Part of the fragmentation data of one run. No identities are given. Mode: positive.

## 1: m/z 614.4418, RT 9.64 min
614.441	999
579.501	153
502.316	342
485.726	114
375.352	104
343.298	117
305.256	108
295.158	129
292.150	112
286.314	112
277.150	104
277.123	115
269.121	110
268.091	102
259.289	114
254.104	114
211.155	150
205.136	114
191.167	112
164.120	110
154.124	110
137.014	146

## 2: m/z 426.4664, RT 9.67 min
426.464	758
424.486	999
409.449	133
408.461	182
373.406	142
263.160	124
255.285	128
254.287	230
240.288	126
233.187	119
226.251	130
202.219	130
199.214	155
198.221	329
193.192	151
161.098	137
158.087	133
139.072	126
137.135	124
121.097	133
111.115	135
96.091	151

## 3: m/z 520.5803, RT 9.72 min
520.581	999
518.564	143
518.363	47
506.590	63
505.557	74
480.510	143
464.518	99
460.425	47
444.456	54
436.155	53
422.412	53
419.215	51
417.114	47
291.243	47
282.312	54
270.308	120
268.299	75
258.879	50
236.173	71
228.232	50
211.210	63
85.070	71

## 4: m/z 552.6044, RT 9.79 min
552.604	124
550.625	999
550.403	101
534.542	104
510.559	284
493.660	111
492.546	220
464.525	98
384.191	101
309.279	99
287.304	99
284.755	124
284.299	118
282.315	476
268.295	178
256.267	185
254.285	254
226.242	133
185.135	99
163.151	140
123.115	140
55.065	101

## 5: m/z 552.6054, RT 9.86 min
552.612	283
550.625	999
538.052	140
534.578	163
532.405	150
510.570	391
492.553	232
464.514	193
408.458	159
392.334	161
296.333	145
285.302	157
282.310	407
269.301	140
268.301	182
264.263	150
259.278	205
254.280	295
239.758	163
185.116	143
184.203	140
179.105	145

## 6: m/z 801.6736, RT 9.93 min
799.559	63
798.615	60
798.546	88
782.644	52
661.611	51
659.588	67
620.592	61
602.580	110
511.535	54
502.316	60
495.558	94
405.313	61
403.365	51
402.369	114
397.356	52
368.274	60
282.275	93
198.050	54
192.013	51
185.073	147
184.072	999
124.994	84

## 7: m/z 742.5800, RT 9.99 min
740.554	146
696.501	117
605.584	172
604.574	86
603.569	237
602.552	95
601.543	107
482.549	122
381.244	214
340.140	94
329.135	84
316.741	87
308.164	313
270.116	138
269.116	999
251.138	105
251.104	575
233.092	161
185.085	109
184.082	183
164.016	382
120.971	115

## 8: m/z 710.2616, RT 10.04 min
710.266	54
708.253	101
708.131	47
688.365	41
688.256	43
686.252	53
685.242	91
672.229	54
671.233	45
670.239	265
669.235	781
668.242	475
667.370	51
667.238	999
517.544	40
482.534	61
446.402	41
193.164	40
184.072	55
163.102	41
155.176	42
144.081	38

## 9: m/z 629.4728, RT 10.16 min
629.474	999
583.486	94
522.588	107
373.235	100
342.129	110
339.290	89
338.331	91
318.715	97
313.273	128
295.224	94
280.254	99
279.230	91
264.266	300
166.098	92
138.058	97
137.125	94
133.084	140
127.146	102
124.085	175
121.066	89
116.092	117
110.058	102

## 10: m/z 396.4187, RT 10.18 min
396.419	999
394.410	45
394.346	109
284.293	124
256.258	64
256.119	42
238.246	43
221.223	43
214.251	42
200.239	53
200.200	149
185.159	44
184.071	54
172.168	75
168.078	42
155.140	46
145.137	52
144.136	138
130.156	45
122.131	42
105.867	45
96.005	47

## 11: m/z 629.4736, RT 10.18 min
629.471	999
627.532	172
626.664	158
614.563	147
510.556	205
488.013	144
385.376	168
373.232	177
363.246	184
351.249	177
345.358	137
335.219	142
317.203	491
313.274	305
290.154	135
286.311	140
258.275	154
206.087	147
145.104	147
137.135	140
136.101	163
118.090	147

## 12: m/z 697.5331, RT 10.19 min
694.630	82
681.456	83
630.579	106
597.572	77
531.479	75
510.564	74
495.563	79
482.530	94
326.322	68
283.127	74
264.267	98
258.268	75
229.111	83
175.134	69
170.200	85
139.111	81
130.063	86
120.088	76
119.085	999
101.074	70
88.883	81
58.939	73

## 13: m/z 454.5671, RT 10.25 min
452.684	317
436.413	325
413.341	313
410.373	270
395.452	321
341.326	333
301.254	231
284.331	255
258.322	454
256.308	251
254.320	713
240.305	435
230.283	666
228.263	243
226.289	999
213.214	251
209.055	223
203.252	259
198.253	458
175.126	219
165.012	231
158.081	223

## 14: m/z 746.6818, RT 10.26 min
744.946	341
744.664	254
743.936	150
607.636	120
606.641	288
605.635	999
604.630	137
603.630	350
602.619	195
464.471	150
340.343	125
338.211	133
321.314	120
320.197	178
312.155	198
308.339	125
252.132	153
221.162	137
185.119	118
184.100	977
117.100	129
117.074	127

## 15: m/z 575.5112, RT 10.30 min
575.511	999
572.694	121
572.560	55
529.514	55
520.661	89
464.372	104
463.427	63
463.369	425
367.330	51
351.227	65
284.332	151
265.224	53
256.298	75
252.306	58
247.244	49
207.209	49
205.102	50
199.086	64
182.080	54
177.133	53
153.079	60
137.153	51

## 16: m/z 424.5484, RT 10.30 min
409.410	724
398.709	637
380.469	649
380.209	749
378.370	999
373.440	724
333.404	637
317.291	737
296.371	612
294.350	612
286.349	587
281.308	724
266.316	587
261.260	612
253.314	687
239.273	624
192.165	762
182.088	749
176.190	799
130.087	599
123.136	824
112.130	762

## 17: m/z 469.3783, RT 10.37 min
469.383	386
467.539	840
467.194	227
466.533	588
451.504	292
450.506	393
436.475	386
287.175	314
268.297	339
255.289	242
254.284	999
244.264	588
240.265	292
226.255	281
205.198	227
183.896	220
181.092	216
179.105	274
149.038	267
116.071	256
106.975	281
105.071	231

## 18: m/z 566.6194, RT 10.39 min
566.619	223
564.608	144
564.519	231
522.584	102
510.562	159
478.554	109
311.311	124
286.307	146
285.298	99
284.295	360
283.318	112
282.315	416
282.278	138
264.269	228
256.261	94
254.288	100
199.058	337
181.050	999
149.027	130
124.088	94
123.089	107
109.065	129

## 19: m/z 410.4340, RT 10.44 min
410.436	999
408.385	145
372.175	110
368.402	106
343.724	108
313.337	153
308.336	113
285.323	104
284.292	176
280.299	117
256.264	113
242.247	142
228.224	108
200.169	121
183.104	113
166.099	121
158.152	121
153.123	121
138.100	100
125.086	100
99.028	132
97.066	121

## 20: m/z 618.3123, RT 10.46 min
578.291	64
577.292	179
571.507	63
524.230	138
523.224	481
522.286	65
522.228	307
521.222	999
438.498	84
335.063	157
334.069	120
333.127	62
333.069	445
317.050	88
315.055	199
307.272	62
284.294	60
276.008	69
264.264	89
158.092	61
144.088	67
121.066	75

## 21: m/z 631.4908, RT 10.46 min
631.488	999
629.615	63
628.494	69
575.515	72
522.612	65
394.455	73
383.381	67
338.273	73
337.269	91
321.235	62
314.274	64
313.271	77
273.159	61
265.272	61
264.271	160
129.156	73
125.133	60
125.091	65
125.075	60
103.052	60
99.042	62
94.083	63

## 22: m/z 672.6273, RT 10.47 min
672.627	999
670.624	153
670.508	202
628.543	139
558.809	158
497.385	130
470.400	139
469.404	141
463.420	141
412.248	139
409.854	151
399.269	132
395.218	148
394.803	137
331.706	181
285.292	130
281.128	155
257.260	211
249.087	141
247.139	169
221.131	162
184.070	153

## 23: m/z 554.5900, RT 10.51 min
552.699	130
520.646	134
517.381	102
474.540	104
457.452	107
361.408	109
319.264	102
318.352	122
282.355	280
282.315	415
266.316	120
265.305	105
264.304	999
254.315	147
253.306	119
252.304	228
220.828	105
210.229	115
165.180	109
111.131	154
96.104	105
61.009	107

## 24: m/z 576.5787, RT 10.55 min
576.579	999
574.521	75
573.594	75
558.655	79
558.571	85
530.553	85
529.545	79
528.001	74
484.472	83
393.254	102
321.365	83
319.341	85
296.331	75
284.336	88
264.310	80
256.306	87
254.313	121
183.198	77
135.137	113
109.120	121
101.074	101
95.100	85

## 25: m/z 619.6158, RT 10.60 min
619.616	999
617.625	65
617.552	90
616.626	83
606.851	76
477.466	82
462.444	78
417.454	94
341.349	76
334.672	60
289.273	83
266.336	78
265.315	86
264.309	68
261.247	55
185.200	65
177.194	86
164.146	64
118.110	94
97.113	68
95.100	86
80.950	68

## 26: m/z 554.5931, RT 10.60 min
552.679	114
536.575	106
498.855	100
317.337	123
313.383	104
283.326	215
282.354	292
282.319	272
270.327	147
270.307	108
265.311	486
264.306	999
264.121	123
254.318	147
253.306	112
252.307	284
247.282	127
227.286	114
221.264	100
218.229	139
137.076	108
109.117	102

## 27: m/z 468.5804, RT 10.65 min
466.676	611
454.471	528
377.369	495
331.367	520
288.212	454
286.315	429
268.338	991
256.144	429
254.319	636
244.299	826
242.283	561
241.279	595
240.300	999
230.737	528
230.275	421
226.286	850
216.771	429
216.262	982
211.231	512
177.187	520
135.148	421
111.132	446

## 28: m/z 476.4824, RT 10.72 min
476.482	999
464.512	89
441.439	96
433.291	118
431.307	92
413.245	83
299.950	116
295.085	98
266.287	83
251.231	105
237.121	87
228.222	83
212.242	129
135.115	83
134.100	148
129.009	89
127.091	122
125.115	89
121.062	92
111.120	233
110.072	223
68.965	94

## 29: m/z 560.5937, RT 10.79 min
560.596	999
558.673	162
557.663	94
543.639	99
522.646	134
504.699	111
503.507	96
424.450	99
337.295	109
333.240	106
310.366	94
304.313	101
286.358	94
284.341	179
274.267	107
256.313	127
251.166	116
237.274	111
220.249	101
218.223	111
161.168	93
124.105	147

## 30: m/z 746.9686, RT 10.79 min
746.965	999
744.956	406
744.836	187
744.739	204
613.705	199
605.648	380
603.637	256
565.650	187
547.609	179
517.612	181
435.431	253
380.403	187
321.304	173
306.341	227
293.260	210
264.311	265
225.123	190
201.160	173
193.083	193
184.103	550
174.180	199
164.040	202

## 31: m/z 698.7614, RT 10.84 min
696.846	51
654.765	45
561.665	64
560.660	172
327.241	195
311.388	50
310.223	113
309.224	173
281.219	65
271.162	97
254.150	198
253.194	53
253.145	999
235.127	121
213.026	45
210.144	59
209.142	130
207.128	71
191.122	88
181.103	233
179.128	45
163.122	62

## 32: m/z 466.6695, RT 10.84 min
466.670	930
464.653	999
421.707	86
407.310	85
375.342	104
331.322	99
283.345	86
272.281	92
271.291	86
255.282	95
250.156	106
235.211	86
166.145	102
165.925	92
152.156	85
138.176	106
138.108	102
124.124	120
119.132	101
109.133	111
95.056	146

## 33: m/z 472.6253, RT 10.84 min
470.521	999
470.430	429
469.660	676
469.538	366
457.910	373
444.540	394
425.065	394
417.996	338
411.372	359
403.443	352
399.182	443
360.441	338
349.347	394
245.203	359
225.182	345
198.174	373
156.162	345
153.151	436
153.111	429
137.173	366
134.110	415
97.094	380

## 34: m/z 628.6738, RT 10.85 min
626.840	209
626.693	152
562.677	162
561.668	749
560.667	999
559.401	158
512.719	127
495.751	135
494.695	144
492.674	144
419.416	135
351.399	142
350.374	131
327.375	148
313.374	226
263.314	131
246.228	125
151.155	158
135.155	125
132.144	228
125.125	137
113.129	148

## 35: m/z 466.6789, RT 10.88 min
466.677	999
464.723	58
464.663	388
464.454	69
450.682	62
450.541	70
448.837	71
438.136	67
431.350	56
424.466	79
410.750	84
282.339	59
275.245	59
225.126	61
216.204	69
206.954	69
161.178	73
155.192	63
144.180	82
112.148	64
98.129	85

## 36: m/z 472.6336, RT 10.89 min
470.667	273
470.523	999
470.425	251
469.261	213
465.354	224
452.167	289
431.338	246
429.267	246
403.997	289
396.772	306
392.306	306
373.459	300
341.288	251
338.400	300
304.225	349
233.292	235
197.193	235
191.228	235
189.180	333
135.106	278
132.107	289
96.117	246

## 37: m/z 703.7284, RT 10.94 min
703.730	999
701.621	741
700.781	124
686.646	166
685.646	307
663.653	481
607.579	475
551.499	351
495.416	160
483.702	119
439.343	117
326.308	136
311.353	117
311.234	128
299.261	143
286.254	149
236.139	145
235.205	117
221.196	121
184.130	771
183.120	143
147.165	130

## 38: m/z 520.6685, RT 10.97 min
518.691	357
518.662	437
509.507	423
506.683	370
503.922	351
485.812	509
479.569	721
475.521	357
464.656	999
422.725	364
399.978	542
281.297	397
267.131	397
254.765	417
229.764	397
151.003	370
137.175	404
135.156	370
125.169	370
123.158	410
121.136	370
97.129	668

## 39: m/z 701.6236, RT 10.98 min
701.627	788
699.947	114
698.847	140
686.665	127
685.645	463
640.687	99
623.915	101
607.584	119
562.705	94
561.676	110
434.426	99
362.157	105
311.385	149
253.146	239
236.243	108
235.125	121
212.203	119
209.141	143
205.121	99
185.130	151
184.128	999
166.148	606

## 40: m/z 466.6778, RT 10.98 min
466.676	999
464.787	71
464.662	97
463.930	36
445.485	44
385.253	61
378.903	59
376.434	81
363.437	66
280.847	42
272.333	32
211.266	42
208.214	56
197.246	63
192.103	51

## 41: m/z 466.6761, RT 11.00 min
466.676	999
464.665	82
463.702	25
428.853	50
364.051	28
341.315	64
322.687	67
308.381	74
246.940	44
175.085	47
159.019	40
144.180	39
101.051	37

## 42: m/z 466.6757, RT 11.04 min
466.676	999
464.658	19
463.107	11
450.662	11
422.671	16
419.408	13
390.852	13
382.101	13
357.848	11
305.740	12
300.310	12
293.160	11
250.297	11
239.253	12
235.253	15
214.130	12
201.831	12
172.216	13
165.210	11
135.151	10
109.128	12

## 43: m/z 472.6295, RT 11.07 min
470.657	835
470.526	999
469.728	611
469.680	681
418.511	728
415.470	670
380.353	693
333.332	670
326.870	705
298.781	670
239.202	646
238.293	658
227.169	705
182.122	717
174.146	799
151.141	646
125.133	987
125.095	728
116.108	740
106.939	681
104.139	728
97.128	588

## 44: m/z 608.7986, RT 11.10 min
606.822	577
606.773	348
606.697	537
605.718	671
591.756	492
585.722	328
564.776	348
538.716	472
522.707	428
520.694	701
492.661	388
489.669	353
355.151	373
285.357	616
284.354	775
264.325	999
256.323	412
221.130	418
114.149	323
111.082	313
110.966	328
98.083	318

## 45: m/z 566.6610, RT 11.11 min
566.659	379
564.651	289
564.566	185
522.616	210
520.624	248
510.603	224
493.575	228
286.327	220
285.316	287
284.316	299
283.336	397
282.334	999
282.297	203
268.317	350
264.287	267
262.268	191
256.281	163
254.302	267
240.281	189
226.271	348
155.168	173
149.031	220

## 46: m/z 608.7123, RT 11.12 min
606.726	92
605.623	100
552.607	114
521.624	106
520.621	155
494.565	122
493.594	107
492.591	103
478.569	106
366.823	92
306.337	96
286.328	157
285.323	104
284.312	200
283.339	545
282.336	999
282.296	187
268.321	131
264.281	256
255.310	133
254.301	133
196.987	98

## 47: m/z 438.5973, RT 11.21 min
374.389	794
347.144	616
333.316	616
309.098	766
301.263	630
293.219	657
291.346	849
273.224	602
263.283	985
254.972	849
228.291	890
184.142	766
181.232	862
180.232	944
153.122	780
135.044	876
129.007	739
124.125	999
115.107	602
114.130	684
76.922	684

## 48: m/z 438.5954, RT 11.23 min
436.396	532
365.072	523
358.424	439
347.277	551
319.168	457
313.276	709
313.222	616
306.252	560
262.071	523
245.210	448
244.261	579
230.204	485
206.248	439
187.118	467
186.236	999
182.218	607
163.194	551
163.130	504
159.125	439
157.941	476

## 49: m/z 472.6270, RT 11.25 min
470.691	324
470.655	388
470.516	999
469.682	624
452.744	246
451.657	179
417.338	189
414.378	213
409.262	213
399.730	189
384.417	233
379.890	175
330.079	219
305.289	186
231.273	179
153.097	175
135.039	192
132.146	203
122.131	172
118.121	209
107.101	233
105.104	203

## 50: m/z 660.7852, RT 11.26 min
660.783	999
658.809	273
657.791	118
657.730	85
620.659	82
539.757	83
522.753	143
517.575	93
510.707	131
466.679	100
394.287	100
365.421	86
337.373	89
319.307	79
292.312	82
291.308	83
287.320	81
248.283	82
205.250	88
133.124	79
125.120	96
124.126	85

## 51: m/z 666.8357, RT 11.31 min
664.963	245
664.764	286
663.957	701
648.815	297
630.819	413
612.803	176
538.745	245
512.712	199
511.714	387
510.706	999
492.701	199
466.670	289
454.695	196
300.373	176
298.353	176
291.162	257
283.262	185
251.236	182
225.949	205
125.130	211
121.133	196
104.144	193

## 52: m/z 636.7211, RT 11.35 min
634.811	169
634.686	138
538.687	60
521.648	60
443.004	62
354.426	60
286.351	58
283.320	149
282.319	310
278.330	95
268.336	105
265.308	221
264.305	999
262.287	96
253.308	58
252.305	263
250.287	101
225.264	62
220.248	63
146.053	62
93.085	58
88.941	62

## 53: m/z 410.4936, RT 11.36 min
410.492	999
408.493	284
367.269	264
331.374	259
315.173	238
298.350	259
286.143	314
256.303	573
256.252	223
247.244	269
231.160	279
186.211	264
171.107	269
159.184	375
158.180	740
152.172	228
148.129	218
123.058	228
121.119	223
119.101	294
111.132	477
110.128	320

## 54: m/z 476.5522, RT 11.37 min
476.551	999
474.439	74
473.562	196
473.458	74
473.398	62
462.945	55
431.376	73
430.389	56
429.366	64
379.439	53
320.259	68
305.258	55
294.365	64
268.332	63
239.271	68
198.249	67
192.172	60
139.097	64
132.120	57
124.111	90
111.134	62
109.113	85

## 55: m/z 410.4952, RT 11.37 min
410.497	572
408.487	333
404.367	427
357.853	402
339.190	314
329.215	408
324.370	333
315.280	314
261.878	364
230.171	352
226.204	308
219.097	327
214.248	302
190.149	327
186.219	421
158.175	999
155.113	339
145.061	364
140.100	440
137.079	327
111.132	364
101.071	339

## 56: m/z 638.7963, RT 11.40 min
635.922	669
635.729	999
620.814	846
602.755	919
578.232	508
520.737	919
512.716	701
511.717	612
510.716	564
483.674	959
482.666	717
464.653	685
339.393	564
337.374	604
329.300	604
271.298	532
265.235	491
264.045	556
223.233	491
133.101	500
121.137	491
115.960	500

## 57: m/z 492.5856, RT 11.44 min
492.587	999
490.567	254
490.528	182
449.418	59
446.288	70
415.323	61
389.419	68
282.335	201
279.305	59
272.309	72
270.336	117
270.295	63
268.323	142
258.307	63
254.297	222
242.299	169
240.283	58
235.229	65
230.262	78
155.193	73
116.090	62
111.124	69

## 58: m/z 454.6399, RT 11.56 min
452.660	999
452.439	59
447.912	52
437.480	50
436.728	54
412.328	49
406.227	50
258.745	53
235.286	50
231.253	50
230.809	56
192.134	50
173.048	68
165.030	49
142.062	59
124.120	50
94.023	46

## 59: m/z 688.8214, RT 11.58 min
688.821	999
686.872	245
686.637	328
685.811	221
619.715	351
612.020	161
538.749	138
511.719	138
510.703	226
482.657	138
479.851	169
467.661	239
401.428	203
361.135	143
359.101	135
321.306	164
304.917	182
184.132	159
177.175	143
176.121	159
134.128	185
93.029	172

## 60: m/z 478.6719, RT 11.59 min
478.672	578
476.653	138
471.974	141
470.309	160
466.935	187
464.654	999
458.139	147
424.946	163
398.224	163
368.189	182
339.100	152
334.139	163
318.926	217
313.144	144
291.283	179
236.221	147
235.952	190
224.166	141
205.181	147
182.142	179
165.162	179
124.128	176

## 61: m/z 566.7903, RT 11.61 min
566.796	999
564.805	479
564.702	213
556.914	235
550.746	357
521.738	224
520.739	532
511.717	422
510.709	448
506.665	243
497.821	300
482.671	414
478.677	289
466.657	254
464.654	441
382.697	209
364.435	216
265.297	266
240.818	216
218.197	228
127.095	220
116.140	228

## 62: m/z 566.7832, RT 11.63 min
566.788	430
564.802	811
564.770	741
563.691	338
551.754	344
548.731	521
524.732	698
522.403	295
520.724	666
511.703	833
510.710	999
492.690	387
478.671	306
467.680	354
466.657	354
372.364	301
282.266	306
242.271	279
180.818	328
180.201	328
145.141	311
113.999	285

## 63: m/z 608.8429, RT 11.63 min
608.841	687
592.816	544
592.734	526
566.468	535
554.747	678
552.731	740
521.736	606
520.724	999
483.015	482
482.667	571
480.658	633
466.756	553
340.395	490
339.382	714
315.285	482
313.362	937
311.341	624
285.213	482
263.316	473
239.297	883
137.000	571
124.123	606

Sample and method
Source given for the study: Pseudomonas aeruginosa group
Acquired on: maXis
Run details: setting: pH 85; material: sputum culture in artificial CF medium
Data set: WinCF pH Experiments
Accession: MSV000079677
